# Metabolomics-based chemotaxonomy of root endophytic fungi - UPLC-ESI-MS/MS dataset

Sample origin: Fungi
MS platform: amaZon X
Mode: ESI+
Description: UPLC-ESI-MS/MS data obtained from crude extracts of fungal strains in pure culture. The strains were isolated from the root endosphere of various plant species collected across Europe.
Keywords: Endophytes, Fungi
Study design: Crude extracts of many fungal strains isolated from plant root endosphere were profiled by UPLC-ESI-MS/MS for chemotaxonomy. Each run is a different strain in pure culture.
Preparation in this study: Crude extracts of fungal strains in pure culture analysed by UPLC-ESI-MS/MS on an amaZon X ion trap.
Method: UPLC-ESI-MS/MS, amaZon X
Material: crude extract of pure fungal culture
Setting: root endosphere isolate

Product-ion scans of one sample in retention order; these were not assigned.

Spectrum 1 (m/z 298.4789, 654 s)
147.9282 7
149.0217 7
172.9907 5
180.0200 35
181.0833 6
183.0477 27
184.0870 9
201.0629 6
243.2718 10
251.2827 8
252.1208 6
254.9278 8
261.1876 8
262.8658 7
278.2097 5
279.1363 100
280.0377 61
281.0856 25

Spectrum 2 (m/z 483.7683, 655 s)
139.0474 24
165.0142 8
217.1304 66
218.1934 10
233.1219 8
251.1436 36
277.1366 24
307.0723 14
335.1345 15
353.1405 57
355.1590 9
359.1581 15
371.2097 58
372.1992 19
465.3033 15
466.2798 100
467.2616 25
468.2567 11

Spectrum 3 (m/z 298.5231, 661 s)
152.9888 7
179.0841 5
179.8033 6
180.0394 43
182.2122 13
191.0531 6
208.9907 5
233.2426 6
243.1428 4
245.2093 5
255.1154 6
261.1241 27
262.2635 14
263.0527 4
279.1518 75
280.0723 100
281.0444 6
296.3030 6

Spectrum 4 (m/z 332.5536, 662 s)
151.0439 1
227.1890 3
240.2588 100
241.2207 14
245.0956 1
267.1092 1
295.1720 3
296.2323 2
313.1757 14
314.1364 2

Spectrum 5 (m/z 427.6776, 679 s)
147.0967 15
165.0390 12
185.0646 11
225.1409 10
227.1119 14
239.1955 16
267.2065 18
285.1268 41
293.1996 12
301.1760 13
303.1655 26
307.2332 18
321.2189 15
363.2645 13
381.2636 27
391.2849 26
409.2664 100
410.2476 24

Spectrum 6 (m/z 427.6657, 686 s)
249.1207 8
267.1239 20
285.1865 26
297.1896 12
299.1648 10
301.2170 12
303.1891 32
309.2676 15
317.2101 11
324.4027 11
339.2568 11
363.2708 14
381.2831 15
391.2291 26
408.2573 17
409.2819 100
410.2556 22
411.2650 10

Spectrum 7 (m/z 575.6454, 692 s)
171.1154 42
221.2128 35
228.1782 34
301.1644 56
313.2411 45
391.3130 86
393.1228 98
405.1583 100
428.3379 36
474.1781 55
480.3128 35
491.2779 34
533.2451 34
541.2720 39
552.0908 58
555.3783 35
556.4688 42
557.1707 87

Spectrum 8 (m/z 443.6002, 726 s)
177.0854 4
261.1803 4
283.0356 7
285.1758 5
293.0860 3
301.0911 5
325.1664 5
339.1653 4
385.1760 6
389.2417 3
407.2598 3
409.2788 26
410.2771 3
423.3114 4
424.2987 6
425.2720 32
426.3304 12
427.2963 100

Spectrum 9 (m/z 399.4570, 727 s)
170.8969 5
225.0531 4
231.1394 4
243.2096 4
251.0897 5
256.2092 5
271.2620 7
295.1030 4
311.2773 100
312.1878 12
337.3357 4
341.4113 5
354.2140 6
378.9702 4
379.2410 8
380.3502 6
381.2591 21
383.0870 7

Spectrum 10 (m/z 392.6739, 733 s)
133.0953 26
144.0439 25
145.0227 36
147.1129 29
159.1317 38
161.0895 34
172.1307 100
173.1576 35
174.1122 87
201.1208 30
215.1432 31
223.0903 24
252.1599 25
266.1119 35
267.1926 66
268.1685 31
375.2270 59
377.2918 30

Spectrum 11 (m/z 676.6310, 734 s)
218.0442 11
232.1707 10
311.1168 8
336.1536 90
337.1284 16
350.1380 48
354.1984 12
449.2701 10
450.2003 7
463.2319 24
481.2022 11
549.2109 44
550.2855 10
563.2570 100
564.2412 21
579.2234 8
597.2396 12
657.5051 11

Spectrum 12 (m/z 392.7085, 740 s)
131.0320 25
145.1006 34
157.0377 26
159.0865 49
172.1167 100
173.0898 50
174.0681 84
195.0518 39
201.1144 31
215.1256 28
239.0696 32
249.1620 32
252.1618 60
266.1050 49
267.1349 53
268.0922 26
323.1804 24
375.2926 62

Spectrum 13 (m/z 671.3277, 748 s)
220.0205 4
236.0052 8
278.0527 5
278.9990 2
280.9687 2
281.9904 2
294.9910 6
298.0411 4
299.0085 9
300.0972 2
310.0555 100
311.0518 41
312.0406 5
313.0327 2
338.9822 2
341.0074 26
342.0280 3
353.1358 7

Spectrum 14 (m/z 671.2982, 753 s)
210.1677 6
211.1672 5
236.0378 4
278.0808 6
295.0190 5
297.9197 5
299.0117 14
310.0354 100
311.0620 38
312.1060 6
339.1247 4
341.0396 31
342.0505 7
353.1484 7
556.3405 3
612.3824 3
654.4059 4
668.3214 3

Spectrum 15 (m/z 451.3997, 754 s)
148.9835 12
150.0110 6
151.0479 6
204.8968 6
281.1017 6
323.2344 17
324.2095 22
325.2053 18
349.1529 3
367.8970 3
374.2431 4
375.0759 6
375.4158 4
391.7779 3
397.3342 3
424.3344 4
434.9002 4
435.3288 100

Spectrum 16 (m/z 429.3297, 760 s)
241.1896 6
257.1440 5
267.1920 5
283.2556 7
285.1719 6
287.1729 9
309.2664 5
315.1811 5
323.2365 4
365.3070 9
366.2771 5
375.2798 5
383.3070 39
384.3047 8
393.2829 46
394.3012 13
411.2804 100
412.2628 24

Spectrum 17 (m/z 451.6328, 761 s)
149.0204 66
150.0496 12
151.0500 18
152.1698 13
153.0950 13
257.0264 12
269.0844 13
323.2958 28
324.1631 59
325.1886 100
327.2206 10
381.1687 17
393.2731 10
417.7410 11
428.3508 13
433.3115 12
435.2889 62
446.1165 11

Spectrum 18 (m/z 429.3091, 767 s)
241.1533 5
257.1893 8
269.2026 11
283.2203 8
285.1588 10
287.1780 10
315.2079 8
323.2932 4
341.2328 5
365.2913 12
375.3131 4
383.2636 38
384.3009 5
393.2965 53
394.2879 15
411.2619 100
412.2815 29
427.3752 5

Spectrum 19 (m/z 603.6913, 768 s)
265.1781 44
287.0844 51
303.2094 38
306.0220 35
401.1157 39
411.3038 100
433.1782 39
447.3343 68
456.3055 41
487.2406 79
490.2645 40
497.2621 35
515.3347 47
535.6783 51
551.5844 38
556.6791 54
579.8656 49
587.2109 45

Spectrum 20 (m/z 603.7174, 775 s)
250.9905 23
331.2718 21
375.2430 24
393.0736 100
393.2319 43
427.4197 28
431.2530 87
465.2760 25
514.7411 27
527.2719 28
551.4281 24
557.2911 24
559.3252 63
560.3392 35
568.3345 35
582.8292 24
585.4236 33
587.2932 40

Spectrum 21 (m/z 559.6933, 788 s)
170.9276 23
173.0217 34
204.9280 41
259.0540 58
287.0529 53
299.3032 30
304.9906 66
349.1221 23
439.4601 37
497.1163 21
515.3538 67
519.6927 21
529.3656 31
539.3350 42
540.2365 74
541.3092 73
542.0530 42
542.3369 100

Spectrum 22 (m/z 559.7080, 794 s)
186.9773 67
199.0553 49
237.1219 39
251.1157 37
327.0531 42
348.3196 88
349.0879 89
391.2240 53
409.2371 65
439.2415 38
462.7720 38
484.9075 55
516.1469 38
517.0312 83
540.3597 94
541.3907 100
555.2283 60
557.3969 86

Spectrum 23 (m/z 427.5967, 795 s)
172.9848 10
209.2012 10
245.1002 9
249.1011 16
285.0886 10
286.0821 9
301.1269 9
303.1346 10
313.1901 25
314.2161 15
343.2321 9
381.3065 13
391.1610 10
391.3336 9
409.2572 100
410.2195 25
411.2156 12
417.8345 9

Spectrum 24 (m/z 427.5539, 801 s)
267.0891 9
283.1457 8
285.2045 26
301.1526 11
303.1959 9
309.1934 8
313.1938 16
357.0576 8
367.2904 16
380.2995 11
381.2951 14
382.3497 11
391.2059 10
397.2366 8
399.3615 9
408.2413 12
409.2779 100
410.3533 18

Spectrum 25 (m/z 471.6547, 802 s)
243.7716 21
316.3342 22
341.1623 15
347.1210 25
359.1245 27
411.3040 18
419.4939 15
427.3451 31
440.2499 20
451.2551 39
451.4911 30
452.3126 100
453.0985 23
453.3991 19
454.1517 17
462.8657 22
463.2592 32
465.6672 19

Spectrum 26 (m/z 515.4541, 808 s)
194.9981 39
311.1782 36
385.4408 33
397.0219 35
411.2666 38
419.3572 29
471.1186 38
471.2860 34
477.3255 34
478.4807 44
480.1965 33
496.1548 31
496.3471 49
497.1098 84
498.1442 50
499.3139 61
508.3343 32
513.2930 100

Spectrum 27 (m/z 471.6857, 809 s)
172.0641 32
231.1468 34
308.1155 35
323.0851 36
344.2128 54
365.3071 55
393.1428 55
410.2339 45
411.1959 75
424.2139 39
431.3291 38
440.4561 38
444.3139 34
452.2762 100
453.2489 78
455.1428 61
467.2320 94
469.2487 34

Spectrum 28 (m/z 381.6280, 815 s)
131.0844 69
145.1782 43
163.1757 48
169.0218 24
172.9592 31
174.9822 23
177.1148 32
199.9613 35
224.0845 48
236.9905 25
239.1469 100
242.9906 64
306.2718 36
319.2094 20
337.1468 23
339.1782 42
339.7198 42
358.1187 75

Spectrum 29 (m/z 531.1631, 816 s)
195.0524 71
196.0379 10
236.0539 9
251.0778 55
277.2170 8
337.2678 10
359.2313 32
422.1729 6
441.3198 100
442.3788 32
455.2526 88
456.2937 15
469.2697 36
470.3130 10
497.1746 7
513.8979 7
514.2851 77
515.3143 8

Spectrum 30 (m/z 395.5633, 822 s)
215.1294 8
241.1126 9
251.1796 39
252.1005 7
253.1717 11
269.1841 43
270.1638 15
271.2310 12
283.2263 8
293.2233 44
307.1652 13
311.1873 100
312.1953 18
325.1880 22
335.2281 7
337.1954 9
377.3001 96
378.2741 32

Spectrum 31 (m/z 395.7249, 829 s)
199.0742 6
211.0719 7
241.2020 9
251.1555 23
269.1562 29
270.1767 9
271.2083 13
283.1465 7
293.1913 31
294.2029 13
297.1297 9
307.2269 17
311.1959 100
312.2184 20
325.2065 17
335.3013 10
377.2594 87
378.3157 23

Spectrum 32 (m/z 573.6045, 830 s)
321.1537 21
377.3598 21
401.1600 22
425.3888 32
427.3140 22
450.3937 23
512.2080 32
515.2355 20
526.2416 45
527.2310 43
529.2618 45
535.4866 24
536.3839 24
549.9494 21
554.3537 100
556.2196 26
557.2162 28
557.4037 32

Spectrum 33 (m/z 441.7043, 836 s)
184.1740 28
237.1177 30
261.0587 24
315.0956 26
317.2067 23
345.2139 39
357.1118 34
368.3814 35
369.4339 22
392.3554 100
393.3475 46
395.1799 27
397.1714 23
405.3586 22
422.3809 50
423.2414 55
424.2840 34
425.2935 40

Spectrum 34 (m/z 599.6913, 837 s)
282.2256 12
285.1671 3
301.1951 3
321.2439 3
393.2401 3
411.2476 3
513.2448 3
546.4252 4
555.2374 8
557.1904 3
564.4801 12
565.4207 4
577.1331 4
580.2164 3
580.4429 8
581.3561 5
582.5447 100
583.5135 28

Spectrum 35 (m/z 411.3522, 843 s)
239.1594 8
241.1532 7
257.1869 9
267.1837 8
269.1467 11
283.1964 15
285.1459 16
287.1391 11
309.1813 13
323.1586 8
341.2615 8
365.2920 19
375.2495 13
381.3384 7
383.2688 33
384.2947 8
393.2793 100
394.3167 27

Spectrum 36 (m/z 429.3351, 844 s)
257.1495 7
267.1384 4
269.1949 4
283.2094 8
285.1479 5
287.1780 6
301.2182 4
315.1470 10
323.2162 4
365.3298 8
366.3622 3
375.2458 4
383.2974 33
384.2954 10
393.2738 38
394.2971 13
411.2869 100
412.2534 19

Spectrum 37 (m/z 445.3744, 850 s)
187.1682 4
239.1203 4
269.1405 5
283.1830 5
285.2132 7
327.1389 4
343.2482 39
365.3224 5
382.2700 9
383.3292 5
392.3498 6
393.2658 100
394.2612 29
395.2758 4
409.3222 6
410.2903 33
411.2661 17
427.3007 11

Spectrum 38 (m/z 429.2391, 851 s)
257.2477 5
285.1075 11
287.0757 9
288.2045 5
303.1637 6
311.2222 11
315.1700 9
343.2849 14
365.2623 10
383.2691 27
384.1839 5
391.2119 6
393.2422 35
394.2758 7
409.2951 22
410.2753 20
411.2734 100
412.3031 20

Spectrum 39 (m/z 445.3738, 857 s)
186.2372 21
187.1640 12
269.1304 8
285.1863 10
301.3507 10
343.2391 40
344.2367 9
382.3200 11
383.3010 6
392.2855 9
393.2913 100
394.2642 19
409.1663 7
410.2631 21
411.3643 22
427.3040 16
428.2701 7
443.2985 11

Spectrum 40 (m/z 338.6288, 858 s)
109.1164 5
123.1176 6
135.1340 10
149.0839 14
163.0873 9
177.1666 9
181.1241 5
184.1704 4
191.1125 5
205.2326 5
219.2173 5
226.2549 5
247.1936 6
268.2666 7
303.2987 100
304.2049 16
321.2967 92
322.2717 21

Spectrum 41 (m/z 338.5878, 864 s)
109.1194 5
121.1075 9
123.1230 9
135.0919 9
137.1484 5
149.1024 11
153.1075 5
163.1398 10
177.1617 7
179.1929 7
205.1529 7
219.2005 6
240.1544 6
254.1780 6
303.2946 84
304.2857 13
321.2747 100
322.2749 14

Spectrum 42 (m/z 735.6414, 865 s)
265.0831 12
349.2228 39
405.1486 17
421.1791 10
477.2976 20
505.1946 12
520.3229 23
547.2765 21
548.2618 11
549.3098 33
550.3075 10
577.2660 100
578.2464 27
593.2350 78
594.2003 34
689.4465 73
690.4221 38
733.3397 34

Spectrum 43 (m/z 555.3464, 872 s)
313.1777 35
327.0923 21
346.9600 24
353.2269 22
359.0534 22
371.0923 22
396.4420 21
408.2042 35
467.2137 32
483.3589 21
489.2109 21
493.2550 25
494.4228 25
509.3608 21
511.2556 100
536.2352 24
537.3980 52
538.4156 30

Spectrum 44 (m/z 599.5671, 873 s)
313.1417 24
329.1557 23
331.1156 20
371.1328 54
425.0732 26
432.1718 94
433.1986 37
458.9907 22
467.0918 18
493.2114 27
511.2022 36
513.2211 47
537.3453 19
555.2452 100
556.2686 19
580.4752 22
580.9734 23
581.3457 51

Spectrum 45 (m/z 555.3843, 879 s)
176.8981 38
216.9552 25
222.0793 35
298.2944 39
300.3241 50
313.1560 28
320.1658 38
327.1388 63
371.1960 39
449.3009 60
493.3082 36
501.1797 25
511.2393 100
519.3537 33
535.3546 28
536.2177 27
537.1796 62
538.4370 57

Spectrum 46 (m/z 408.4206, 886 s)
200.1215 19
226.1283 97
227.1713 16
240.1223 38
241.1176 10
255.1182 14
282.1652 26
322.1992 10
350.2361 57
351.2175 21
364.2864 31
365.2963 12
366.2644 100
367.2640 19
380.2703 47
381.3054 18
390.2676 27
391.2539 16

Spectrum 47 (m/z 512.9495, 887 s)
243.0655 4
255.1654 22
256.2088 31
257.0980 4
283.2269 15
300.2495 5
304.0235 3
342.9779 4
371.2776 4
372.1995 5
400.1469 4
406.1780 4
422.5122 54
426.1782 6
457.2290 3
466.2723 4
496.2943 19
511.2151 100

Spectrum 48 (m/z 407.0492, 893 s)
188.0679 27
210.1717 21
236.1082 19
252.1070 21
263.1508 21
264.1753 53
265.0752 23
266.0670 30
280.0988 100
281.1534 53
282.1305 97
362.1979 75
363.2120 41
364.2411 24
377.2414 20
378.2592 29
388.2626 94
389.2805 39

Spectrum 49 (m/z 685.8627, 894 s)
405.1810 24
415.0970 17
429.2636 14
513.3735 29
530.4282 12
599.2570 36
599.4259 10
630.5541 8
640.3373 28
641.3261 36
643.1288 11
648.5083 13
651.4601 12
666.6501 100
667.6996 49
674.9596 10
683.3662 31
683.5394 19

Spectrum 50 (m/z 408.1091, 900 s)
188.0658 6
226.1480 21
227.1302 7
240.1409 17
241.1260 6
268.1458 25
308.2388 11
322.2488 11
350.2494 100
351.2766 29
364.2628 30
365.2998 15
366.2810 77
367.2929 22
380.2839 31
381.2625 10
390.2796 37
391.2789 10

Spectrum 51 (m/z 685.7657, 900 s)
196.1124 18
387.2097 17
389.2417 21
416.9594 29
429.3231 71
527.5222 16
555.0842 22
598.2535 35
612.5530 24
613.3281 68
639.3664 31
640.2273 100
641.1470 29
641.4451 19
651.3031 27
651.4959 19
666.5977 80
683.4175 21

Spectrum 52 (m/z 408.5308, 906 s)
226.1053 25
240.1094 15
242.1701 7
268.1360 36
269.1165 7
294.1342 8
308.1693 9
322.2615 9
336.1750 7
350.2382 100
351.2736 34
364.2939 37
365.2645 10
366.2866 96
367.2944 18
380.2488 27
381.2732 9
390.3048 29

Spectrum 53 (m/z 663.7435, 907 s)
218.0353 3
336.0967 15
337.1639 3
381.2517 3
449.1895 10
490.3654 6
495.2038 25
496.2576 23
549.2552 24
550.1991 5
551.2782 83
551.8719 3
552.2750 33
553.2797 5
607.3292 100
608.3143 29
609.2770 5
662.2333 2

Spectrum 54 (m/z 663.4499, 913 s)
218.0486 3
336.1416 15
337.1730 5
405.2224 45
406.1828 14
449.2477 7
467.2560 3
489.3395 100
490.3197 30
491.3255 7
495.2857 11
496.3083 5
549.2615 26
550.2484 3
551.2998 33
552.2491 8
607.3135 34
608.2781 10

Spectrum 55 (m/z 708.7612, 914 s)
551.2587 5
552.2787 5
577.2695 2
587.3333 1
607.3281 37
608.2833 20
608.4397 3
609.3307 2
663.3845 100
664.3653 34
665.3655 2
671.1601 1

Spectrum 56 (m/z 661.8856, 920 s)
235.0650 1
237.1156 1
336.1241 5
405.1841 50
406.2318 11
434.3165 1
449.0840 1
467.3998 3
468.3420 1
489.3379 100
490.3101 37
491.2535 7
549.3605 3
551.2100 2
607.4024 1
643.3654 2

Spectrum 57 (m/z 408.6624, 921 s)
170.1115 27
188.0797 81
268.1406 43
283.2260 27
284.1521 28
296.1479 61
298.1956 32
338.2027 22
350.2718 85
352.1920 25
364.2545 67
365.2534 24
366.2524 100
367.3230 23
368.3468 24
380.3072 34
390.3112 49
391.1761 30

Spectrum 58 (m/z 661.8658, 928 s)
218.0619 5
336.1351 28
337.0743 7
354.1159 4
405.1870 35
406.1957 6
449.2233 15
450.2268 4
467.2491 3
489.3330 100
490.3063 26
491.3190 7
495.2014 5
549.2875 19
550.2038 7
551.2094 13
607.2325 3
644.4502 3

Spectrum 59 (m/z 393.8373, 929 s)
134.0774 18
173.1013 5
199.1348 10
211.0879 8
251.1312 10
252.1780 5
253.0940 5
265.1263 5
267.1619 18
268.1518 100
269.1639 41
270.1677 5
309.1627 5
322.1624 10
323.1536 12
335.2479 15
336.2762 7
375.2710 7

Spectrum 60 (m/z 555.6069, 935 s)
298.3118 35
311.3749 25
327.1855 42
367.1452 20
371.1662 44
423.2263 27
427.2672 100
455.2863 38
467.1400 39
483.2696 21
493.2240 21
511.1411 81
512.2397 32
513.2280 20
520.6873 27
537.3876 37
538.9796 20
539.2909 40

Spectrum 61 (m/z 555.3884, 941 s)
221.9781 28
297.2616 33
298.3086 74
301.0755 27
311.2529 54
327.1884 36
347.1703 30
371.1154 26
427.1119 33
467.2314 40
469.2074 29
511.2203 100
512.3945 27
537.3302 40
538.2941 29
539.0923 39
550.6169 26
553.2759 28

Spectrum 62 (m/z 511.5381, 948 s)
158.8345 13
197.2488 15
256.2457 100
257.2266 16
283.0799 49
285.3323 16
294.0076 12
300.2831 16
325.1511 11
327.1801 26
343.1643 25
387.1445 16
449.2214 21
465.3291 31
467.2549 42
484.3252 13
493.3862 41
495.3134 49

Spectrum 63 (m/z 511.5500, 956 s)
256.1975 100
257.2828 10
270.0692 11
283.1805 61
285.3374 17
302.9825 12
327.1569 34
343.0049 11
353.0535 11
371.1166 19
411.4941 13
464.7267 11
465.3086 35
467.1878 37
493.2849 28
494.1871 19
494.5043 17
495.2521 30

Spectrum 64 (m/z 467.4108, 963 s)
137.1123 18
211.0685 25
215.0576 25
224.0730 17
239.0786 100
240.0810 21
259.0584 58
283.1414 65
311.0061 40
350.3161 17
355.0104 36
421.3644 74
423.1375 26
447.5416 19
448.2910 28
449.3295 54
451.0278 22
451.3509 31

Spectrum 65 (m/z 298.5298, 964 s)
100.8970 7
123.1029 6
124.9619 7
139.1229 16
154.0213 7
179.9924 45
181.1058 8
198.8363 6
206.1155 7
215.0843 7
240.1155 5
253.1298 14
254.2614 7
255.2406 11
256.2155 16
278.9285 12
280.0729 100
281.2050 5

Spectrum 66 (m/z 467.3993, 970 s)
177.0826 34
198.9327 23
212.1713 24
215.0203 35
239.1432 81
259.1060 34
271.2470 23
283.0431 93
310.9779 26
355.0079 54
366.4315 23
381.2204 26
421.1971 100
423.1787 69
426.2757 24
449.3216 40
450.2057 49
451.2477 56

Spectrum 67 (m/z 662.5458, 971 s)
218.0578 16
219.0579 3
336.1153 100
337.1330 18
354.1470 6
449.2369 32
450.2352 3
467.2589 3
481.2063 3
489.2460 4
491.3474 4
495.1593 4
511.2359 4
533.2404 5
549.2576 100
550.2597 20
551.2318 12
607.3306 3

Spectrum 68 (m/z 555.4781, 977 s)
242.9883 45
257.8737 36
298.0477 39
298.2852 35
327.0343 81
361.1248 37
371.2027 82
372.0549 37
379.1868 35
405.1821 40
467.0879 35
509.2614 46
511.2654 100
519.3539 67
520.9613 45
537.2596 92
538.3834 98
553.3732 46

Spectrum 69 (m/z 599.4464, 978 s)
176.9872 21
259.0179 27
313.0920 33
415.2948 28
423.1592 30
433.2621 89
442.3362 21
449.2038 38
467.1508 25
511.1861 40
512.2451 26
537.1807 23
538.2652 21
553.3236 32
555.1760 100
556.3278 35
581.3280 29
597.3600 40

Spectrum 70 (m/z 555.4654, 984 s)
243.1410 20
298.1105 19
298.3142 23
300.2369 44
313.1451 25
327.1413 19
371.1563 23
373.1587 16
388.8816 23
449.1980 29
471.0281 21
493.2121 16
494.2457 16
509.2811 17
509.9563 23
511.2188 100
537.2521 57
539.3267 28

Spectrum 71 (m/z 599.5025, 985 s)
313.0765 20
371.1905 31
415.1775 20
423.1503 18
433.2682 86
467.2944 28
470.2727 19
494.1619 23
511.1428 28
514.3030 18
537.2412 20
552.4700 19
554.3658 18
555.2415 100
556.2466 38
581.2277 17
583.4222 26
589.3131 20

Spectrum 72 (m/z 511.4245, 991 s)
256.2240 97
257.2415 30
283.2142 60
300.1989 42
303.1361 21
327.1555 68
343.0662 100
355.2415 17
405.1596 17
423.2359 29
467.2745 38
468.4406 18
477.4755 16
491.5340 18
493.3373 30
494.4166 33
495.3133 59
504.2122 17

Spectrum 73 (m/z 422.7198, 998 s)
120.0489 2
134.0546 10
148.1116 8
149.1242 2
162.1096 3
195.1259 2
296.2432 3
322.2050 10
323.2200 4
336.2398 100
337.2310 31
338.2646 5
350.2691 13
351.2704 9
364.1757 3
377.0551 3
378.2588 2
405.2187 2

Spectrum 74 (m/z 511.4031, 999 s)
254.3147 18
256.2249 100
283.0378 47
327.1626 51
343.1771 35
355.2675 33
405.1262 14
450.4467 16
465.1408 21
465.3260 27
466.4025 41
467.2113 54
468.3802 23
491.2377 17
492.4363 23
493.2726 48
494.3501 31
495.3839 22
